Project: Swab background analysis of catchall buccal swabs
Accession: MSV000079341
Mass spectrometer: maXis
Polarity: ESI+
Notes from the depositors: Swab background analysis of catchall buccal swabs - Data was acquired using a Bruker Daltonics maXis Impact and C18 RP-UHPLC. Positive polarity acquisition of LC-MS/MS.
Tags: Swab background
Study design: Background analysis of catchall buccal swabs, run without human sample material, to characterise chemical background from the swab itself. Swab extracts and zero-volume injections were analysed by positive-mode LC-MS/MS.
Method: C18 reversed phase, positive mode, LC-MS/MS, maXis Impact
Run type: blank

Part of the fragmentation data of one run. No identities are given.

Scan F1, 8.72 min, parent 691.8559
Major, above 10% of base peak: [103.076	151.086	184.075	688.463	691.857]
Minor, below 10%: [124.084	147.103	155.072	191.128	281.051	299.064	407.231	495.277	689.464]

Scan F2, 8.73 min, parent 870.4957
Major, above 10% of base peak: [103.076	133.088	147.048	147.103	191.130	207.033	225.045	295.105	313.118	867.454	867.958	868.455	868.956	870.496]

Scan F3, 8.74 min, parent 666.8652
Major, above 10% of base peak: [103.076	117.094	147.048	147.103	151.086	173.101	225.044	235.156	253.167	281.054	299.063	301.061	433.241	457.356]

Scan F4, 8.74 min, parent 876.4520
Major, above 10% of base peak: [876.453]
Minor, below 10%: [103.077	104.079	147.104	149.073	155.073	175.083	177.116	225.048	365.173	387.337	872.494	873.490	874.482]

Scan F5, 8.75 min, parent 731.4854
Major, above 10% of base peak: [103.077	729.358	731.488]
Minor, below 10%: [124.087	129.072	147.049	155.075	172.101	184.075	209.142	271.151	319.173	363.205	539.309]

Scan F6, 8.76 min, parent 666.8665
Major, above 10% of base peak: [103.077	104.079	123.092	133.087	147.050	147.104	151.086	173.099	281.056	299.063	433.248]
Minor, below 10%: [195.112	389.218	599.225]

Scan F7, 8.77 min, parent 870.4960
Major, above 10% of base peak: [103.077	147.103	225.046	237.083	309.281	867.452	867.952	868.451	868.956	870.495]
Minor, below 10%: [133.088	151.086	193.099	295.104]

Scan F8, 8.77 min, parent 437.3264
Major, above 10% of base peak: [437.327]
Minor, below 10%: [87.046	90.983	109.092	149.072	152.091	169.102	175.015	181.086	190.108	207.074	228.109	233.165	357.222]

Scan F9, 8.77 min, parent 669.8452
Major, above 10% of base peak: [103.077	669.846]
Minor, below 10%: [124.088	147.054	147.103	149.070	151.085	173.096	184.075	188.098	217.126	235.156	299.064	495.277]

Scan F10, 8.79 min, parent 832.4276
Major, above 10% of base peak: [832.427]
Minor, below 10%: [103.076	123.092	147.047	147.102	155.073	225.045	226.045	272.168	387.337	401.183	828.467	829.471	830.447]

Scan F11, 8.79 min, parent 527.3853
Major, above 10% of base peak: [383.307	427.296	428.299	525.380	527.385]
Minor, below 10%: [149.076	167.078	384.309	388.347	409.290	413.315	429.303	431.332	525.244]

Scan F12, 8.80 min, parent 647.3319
Major, above 10% of base peak: [103.076	644.437	647.332]
Minor, below 10%: [104.079	147.102	151.087	173.098	195.113	281.050	345.191	389.215	433.246	555.188	645.441]

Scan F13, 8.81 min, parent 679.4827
Major, above 10% of base peak: [123.093	149.072	167.083	271.155	315.148	316.151	387.339	388.343	413.318	414.322	535.403	536.407	579.392	580.392]

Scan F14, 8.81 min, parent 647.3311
Major, above 10% of base peak: [103.076	644.436	647.331]
Minor, below 10%: [147.049	147.105	173.098	281.053	299.068	345.189	363.198	389.213	478.273	599.223	645.436]

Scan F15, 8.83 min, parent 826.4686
Major, above 10% of base peak: [103.076	123.093	147.102	271.157	355.074	419.221	535.403	595.354	596.359	683.466	823.427	823.928	824.428	824.928]

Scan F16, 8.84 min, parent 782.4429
Major, above 10% of base peak: [103.076	104.080	133.088	147.048	147.103	191.076	207.034	225.045	226.046	237.081	281.108	295.103	313.115	782.440]

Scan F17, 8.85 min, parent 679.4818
Major, above 10% of base peak: [123.093	149.071	167.083	168.086	271.154	315.147	316.149	387.339	388.342	413.318	414.322	535.402	536.406	579.391]

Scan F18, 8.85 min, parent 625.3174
Major, above 10% of base peak: [103.076	540.008	622.032	623.034	625.317]
Minor, below 10%: [147.104	299.062	393.974	455.989	475.995	477.991	541.013	558.019	599.219]

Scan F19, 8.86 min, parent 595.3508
Major, above 10% of base peak: [595.351]
Minor, below 10%: [103.075	123.081	145.071	147.101	149.075	181.099	189.095	219.081	329.165	375.169	387.343	418.214]

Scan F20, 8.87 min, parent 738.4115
Major, above 10% of base peak: [103.076	147.047	147.102	159.103	191.074	207.033	207.087	225.044	226.042	227.039	237.082	295.103	313.115	738.413]

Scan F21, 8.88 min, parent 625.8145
Major, above 10% of base peak: [103.076	622.029	623.033	624.032	625.815]
Minor, below 10%: [151.086	269.937	299.065	477.989	478.991	540.006	541.007	559.021	597.315]

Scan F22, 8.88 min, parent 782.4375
Major, above 10% of base peak: [103.075	123.092	133.085	147.103	225.045	297.135	355.067	370.223	387.341	445.198	553.399	554.398	779.425	782.440]

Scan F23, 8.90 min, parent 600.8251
Major, above 10% of base peak: [103.076	147.049	147.101	149.047	189.097	191.127	207.032	225.045	281.052	282.055	299.061	345.193	363.202	389.220]

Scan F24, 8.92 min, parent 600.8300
Major, above 10% of base peak: [103.077	133.088	145.069	147.051	147.105	149.049	163.061	167.059	281.054	299.066	300.065	345.192	433.248	555.196]

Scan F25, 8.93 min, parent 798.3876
Major, above 10% of base peak: [103.077	147.104	285.015	355.074	356.076	357.073	553.405	798.386]
Minor, below 10%: [147.050	184.075	309.282	325.083	373.087	453.311]

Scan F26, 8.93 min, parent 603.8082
Major, above 10% of base peak: [103.077	603.808]
Minor, below 10%: [147.050	149.048	173.098	237.080	238.083	249.078	281.054	299.061	300.066	363.203	367.147	521.301]

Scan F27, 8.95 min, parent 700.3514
Major, above 10% of base peak: [700.352]
Minor, below 10%: [103.077	147.104	172.100	227.045	557.385	601.380	697.395]

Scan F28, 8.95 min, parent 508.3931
Major, above 10% of base peak: [435.303	508.393]
Minor, below 10%: [85.031	135.118	152.096	159.120	177.130	199.119	225.045	240.290	388.294	436.307	437.308]

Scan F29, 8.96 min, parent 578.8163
Major, above 10% of base peak: [103.076	147.050	147.105	149.046	167.084	189.099	225.047	281.055	299.065	345.195	347.194	413.318	431.331	432.332]

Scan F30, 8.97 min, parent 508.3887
Major, above 10% of base peak: [435.301	508.389]
Minor, below 10%: [139.040	163.113	166.919	176.157	186.139	219.178	225.063	413.324	435.350	436.302	437.307	505.368]

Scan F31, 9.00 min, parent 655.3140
Major, above 10% of base peak: [655.314]
Minor, below 10%: [103.075	147.102	149.070	209.083	227.042	583.360]

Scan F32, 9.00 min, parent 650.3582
Major, above 10% of base peak: [103.075	147.102	191.072	207.032	207.087	225.043	226.043	237.079	238.079	249.080	251.112	295.102	647.356	650.355]

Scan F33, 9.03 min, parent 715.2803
Major, above 10% of base peak: [357.066	713.468	715.280]
Minor, below 10%: [103.077	133.085	147.103	285.007	309.276	310.281	355.069	356.071	358.067	359.063	713.359]

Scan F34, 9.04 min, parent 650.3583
Major, above 10% of base peak: [103.075	147.077	147.103	149.072	184.070	207.086	225.043	235.104	237.081	271.149	281.111	647.359	647.863	648.361]

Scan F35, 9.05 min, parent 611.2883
Major, above 10% of base peak: [611.288]
Minor, below 10%: [89.062	123.083	165.091	397.212	609.392]

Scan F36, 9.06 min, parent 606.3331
Major, above 10% of base peak: [103.076	147.102	163.060	207.033	207.087	225.043	226.045	237.080	238.080	239.075	249.081	251.115	281.103	295.103]

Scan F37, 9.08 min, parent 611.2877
Major, above 10% of base peak: [611.288]
Minor, below 10%: [89.062	103.077	123.080	147.100	149.071	185.082	193.097	219.074	271.142	275.150	297.125	608.419	609.384]

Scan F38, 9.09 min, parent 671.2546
Major, above 10% of base peak: [671.256]
Minor, below 10%: [103.074	133.086	255.130	268.994	309.277	310.280	311.282	355.072	356.072	357.067	358.069	359.065	669.443]

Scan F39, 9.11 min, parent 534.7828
Major, above 10% of base peak: [89.060	103.077	121.063	123.078	147.063	149.045	275.145	281.049	299.059	319.171	357.249	389.216	479.187	479.317]

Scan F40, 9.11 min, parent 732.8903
Major, above 10% of base peak: [103.075	124.082	147.103	207.086	221.069	275.144	284.291	299.056	319.170	363.199	477.255	550.552	597.316	729.340]

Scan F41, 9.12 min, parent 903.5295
Major, above 10% of base peak: [903.531]
Minor, below 10%: [103.075	111.046	133.084	147.103	151.084	189.095	221.071	221.137	275.143	397.207	398.217	899.525	901.514]

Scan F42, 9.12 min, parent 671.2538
Major, above 10% of base peak: [103.074	151.084	172.095	225.047	348.172	357.064	359.065	469.367	476.266	668.398	669.329	669.438	669.667	671.259]

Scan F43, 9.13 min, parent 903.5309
Major, above 10% of base peak: [903.532]
Minor, below 10%: [103.075	133.085	147.042	147.101	177.117	397.209	398.214	495.294	735.367	899.930	900.512	900.917	901.514]

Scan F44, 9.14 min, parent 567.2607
Major, above 10% of base peak: [567.262]
Minor, below 10%: [121.063	123.087	177.128	177.152	193.096	310.109	311.288	423.339	467.320	468.330	485.336	565.332	565.394]

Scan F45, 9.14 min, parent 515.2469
Major, above 10% of base peak: [103.077	186.112	513.372	515.245]
Minor, below 10%: [149.045	167.064	231.119	275.154	319.172	345.188	413.310	415.331	495.230	509.261]

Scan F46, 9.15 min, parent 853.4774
Major, above 10% of base peak: [397.212	423.161	453.309	454.312	853.480]
Minor, below 10%: [103.076	147.103	165.089	291.230	359.206	398.218	424.169	441.238	485.346]

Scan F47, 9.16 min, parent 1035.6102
Major, above 10% of base peak: [1035.611]
Minor, below 10%: [103.075	133.086	145.064	147.102	247.201	291.233	397.211	398.218	399.213	441.240	661.448	1031.654	1032.666]

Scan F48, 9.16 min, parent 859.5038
Major, above 10% of base peak: [859.505]
Minor, below 10%: [103.076	148.103	173.098	175.117	217.131	248.212	398.217	399.214	801.746	802.089	855.472	856.492	857.966]

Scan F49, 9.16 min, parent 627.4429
Major, above 10% of base peak: [243.113	342.216	627.441]
Minor, below 10%: [103.075	111.075	123.090	182.155	215.120	225.044	244.117	343.219	357.082	624.031	625.037]

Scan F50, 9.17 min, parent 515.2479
Major, above 10% of base peak: [100.118	103.078	149.069	151.096	193.097	226.122	367.311	387.343	413.319	414.321	431.344	512.402	513.384	515.244]

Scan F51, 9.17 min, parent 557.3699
Major, above 10% of base peak: [455.325	456.324	555.417	557.369]
Minor, below 10%: [180.091	207.032	246.106	247.206	251.084	263.140	309.276	405.378	508.010	555.282]

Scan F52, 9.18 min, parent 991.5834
Major, above 10% of base peak: [991.584]
Minor, below 10%: [103.076	133.086	147.103	165.091	177.111	191.073	247.207	291.231	397.213	398.212	617.424	618.425	988.631]

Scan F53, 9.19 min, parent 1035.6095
Major, above 10% of base peak: [1035.609]
Minor, below 10%: [103.075	151.085	193.119	217.113	335.266	341.207	397.209	398.215	407.220	661.458	662.454	663.443	1031.659]

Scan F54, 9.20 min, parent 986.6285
Major, above 10% of base peak: [89.060	103.075	133.086	177.113	247.206	291.231	397.212	398.216	441.237	617.424	618.429	986.627]
Minor, below 10%: [219.076	969.599]

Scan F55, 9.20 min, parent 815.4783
Major, above 10% of base peak: [103.076	147.101	815.477]
Minor, below 10%: [89.061	133.087	151.084	173.098	195.114	235.156	299.063	355.070	539.300	813.460	813.918]

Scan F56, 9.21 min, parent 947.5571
Major, above 10% of base peak: [947.560]
Minor, below 10%: [103.074	133.085	134.088	151.088	177.112	247.206	291.233	397.213	398.216	399.215	574.398	943.611	944.601]

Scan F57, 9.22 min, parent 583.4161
Major, above 10% of base peak: [583.417]
Minor, below 10%: [80.048	103.074	121.065	124.083	299.135	310.285	341.035	352.120	363.333	421.319	481.338	482.345	581.429]

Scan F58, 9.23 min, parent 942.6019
Major, above 10% of base peak: [133.086	177.113	247.206	291.231	335.258	397.212	398.214	441.238	447.258	573.398	574.403	942.602]
Minor, below 10%: [165.092	925.575]

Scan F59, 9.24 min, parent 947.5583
Major, above 10% of base peak: [947.559]
Minor, below 10%: [103.076	133.086	291.231	292.236	397.213	398.215	399.218	442.242	448.260	573.394	574.403	943.600	944.608]

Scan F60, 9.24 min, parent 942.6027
Major, above 10% of base peak: [133.086	165.092	177.112	247.206	291.232	335.256	397.211	398.214	441.238	447.259	573.398	574.402	942.604]
Minor, below 10%: [209.118]

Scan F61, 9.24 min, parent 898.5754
Major, above 10% of base peak: [133.086	165.091	177.113	247.205	291.232	397.212	398.215	403.232	441.237	529.373	530.376	898.575]
Minor, below 10%: [209.117	335.258]

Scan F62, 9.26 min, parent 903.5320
Major, above 10% of base peak: [903.532]
Minor, below 10%: [103.076	133.086	177.111	247.205	291.233	292.235	397.211	398.214	399.219	404.233	529.372	530.375	531.376]

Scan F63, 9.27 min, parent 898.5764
Major, above 10% of base peak: [133.086	165.091	177.112	209.117	247.205	291.232	335.257	397.212	398.214	403.232	441.237	529.372	530.374	898.577]

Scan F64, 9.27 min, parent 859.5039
Major, above 10% of base peak: [859.505]
Minor, below 10%: [103.076	147.102	271.153	292.236	297.130	359.205	360.207	397.210	398.216	399.213	485.342	486.347	856.547]

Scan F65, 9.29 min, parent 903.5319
Major, above 10% of base peak: [903.532]
Minor, below 10%: [103.076	133.087	165.090	247.204	291.232	292.236	397.211	398.215	403.231	442.241	529.371	530.377	899.582]

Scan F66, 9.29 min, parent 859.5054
Major, above 10% of base peak: [859.507]
Minor, below 10%: [103.075	133.086	165.093	291.231	359.207	360.211	397.212	398.216	399.218	485.346	486.348	487.349	507.331]

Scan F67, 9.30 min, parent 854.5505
Major, above 10% of base peak: [121.065	133.086	165.092	177.112	209.117	247.206	291.231	359.206	360.209	397.212	398.215	441.237	485.346	486.349]

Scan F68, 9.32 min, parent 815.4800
Major, above 10% of base peak: [815.481]
Minor, below 10%: [103.076	151.085	247.205	291.228	315.176	316.181	348.181	397.213	398.216	463.302]

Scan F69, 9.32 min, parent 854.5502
Major, above 10% of base peak: [133.086	165.091	177.112	209.117	247.205	291.232	359.206	360.208	397.211	398.215	441.237	485.347	486.349]
Minor, below 10%: [297.123]

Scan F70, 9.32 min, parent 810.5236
Major, above 10% of base peak: [121.065	133.086	165.091	209.117	247.205	291.232	315.180	316.182	397.212	398.216	441.320	442.323]
Minor, below 10%: [297.121	441.238]

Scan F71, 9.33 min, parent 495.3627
Major, above 10% of base peak: [186.114	495.362]
Minor, below 10%: [125.084	140.103	251.042	270.319	407.237	409.278	409.354	413.278	429.389	454.312	493.234	493.378]

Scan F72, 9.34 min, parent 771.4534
Major, above 10% of base peak: [771.454]
Minor, below 10%: [103.075	147.048	147.103	191.129	348.181	397.219	406.183	419.279	495.276	539.302	593.321	715.403]

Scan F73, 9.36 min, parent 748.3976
Major, above 10% of base peak: [103.076	133.086	147.102	151.085	165.092	173.101	195.111	225.046	271.155	299.060	355.069	397.212	398.214	748.402]

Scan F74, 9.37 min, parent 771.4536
Major, above 10% of base peak: [771.454]
Minor, below 10%: [103.075	133.088	147.049	147.102	151.084	219.083	348.178	406.187	419.280	495.281	593.319	594.322	627.357]

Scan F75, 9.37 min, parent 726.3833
Major, above 10% of base peak: [103.076	147.049	147.102	151.087	173.098	191.128	195.113	299.060	355.068	389.214	407.226	715.350	723.449	724.454]

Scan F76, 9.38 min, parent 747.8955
Major, above 10% of base peak: [89.062	103.075	104.078	121.063	129.071	147.048	147.101	151.084	173.096	191.073	271.156	359.263	451.248	745.338]

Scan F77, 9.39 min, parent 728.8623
Major, above 10% of base peak: [103.076	147.102	151.086	728.861]
Minor, below 10%: [147.047	173.097	184.074	191.126	225.043	319.173	363.198	433.244	451.247	495.274]

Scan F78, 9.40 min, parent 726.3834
Major, above 10% of base peak: [103.076	147.048	147.103	149.045	151.086	173.099	195.109	217.119	221.082	299.062	355.069	451.249	477.261	495.274]

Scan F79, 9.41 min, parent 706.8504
Major, above 10% of base peak: [103.076	706.848]
Minor, below 10%: [87.047	147.102	151.083	173.102	184.076	191.128	210.105	225.046	355.065	407.221	433.241	704.874]

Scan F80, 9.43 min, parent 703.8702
Major, above 10% of base peak: [103.076	145.068	147.046	147.102	149.045	151.083	173.099	184.072	207.088	225.045	299.061	355.070	451.250	477.263]

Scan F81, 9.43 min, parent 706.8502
Major, above 10% of base peak: [103.075	706.849]
Minor, below 10%: [129.073	147.101	149.045	151.085	184.073	221.083	225.043	355.069	356.067	357.068	671.325	704.359]

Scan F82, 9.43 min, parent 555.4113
Major, above 10% of base peak: [149.070	172.097	175.046	359.270	360.276	411.332	441.337	455.324	456.330	457.331	552.327	553.302	553.406	555.412]

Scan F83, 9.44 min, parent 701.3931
Major, above 10% of base peak: [103.075	147.047	147.103	149.045	151.085	173.098	184.073	281.052	299.060	355.070	356.069	685.357	699.345	699.684]

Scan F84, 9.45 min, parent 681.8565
Major, above 10% of base peak: [103.076	145.070	147.048	147.102	149.046	151.084	173.098	207.089	225.043	355.071	389.214	407.226	433.242	495.276]

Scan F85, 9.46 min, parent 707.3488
Major, above 10% of base peak: [103.075	184.072	707.348]
Minor, below 10%: [104.079	123.092	147.048	147.103	151.087	167.054	191.127	225.041	407.220	475.269	609.347]

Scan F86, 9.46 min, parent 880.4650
Major, above 10% of base peak: [103.075	104.080	115.074	133.086	147.047	147.102	151.086	173.099	191.126	251.112	359.024	363.197	495.276	880.471]

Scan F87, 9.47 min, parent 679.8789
Major, above 10% of base peak: [103.075	145.068	147.048	147.102	149.047	151.084	173.098	195.109	225.042	237.079	299.064	355.070	407.230	671.324]

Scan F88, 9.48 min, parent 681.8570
Major, above 10% of base peak: [89.061	103.075	147.048	147.064	147.103	149.044	151.086	189.096	191.128	225.043	233.119	239.096	299.061	355.069]

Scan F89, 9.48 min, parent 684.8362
Major, above 10% of base peak: [103.076	684.835]
Minor, below 10%: [123.091	147.101	149.044	151.085	173.097	210.108	239.094	355.069	363.199	407.225	477.263	672.336]

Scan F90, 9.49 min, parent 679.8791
Major, above 10% of base peak: [103.075	147.048	147.102	151.084	173.098	189.094	225.041	239.094	281.051	299.063	325.075	355.067	407.222	641.335]

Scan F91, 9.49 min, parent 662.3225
Major, above 10% of base peak: [103.076	662.322]
Minor, below 10%: [104.079	124.086	145.070	147.101	149.045	151.085	173.097	375.198	389.212	407.221	435.239	641.332]
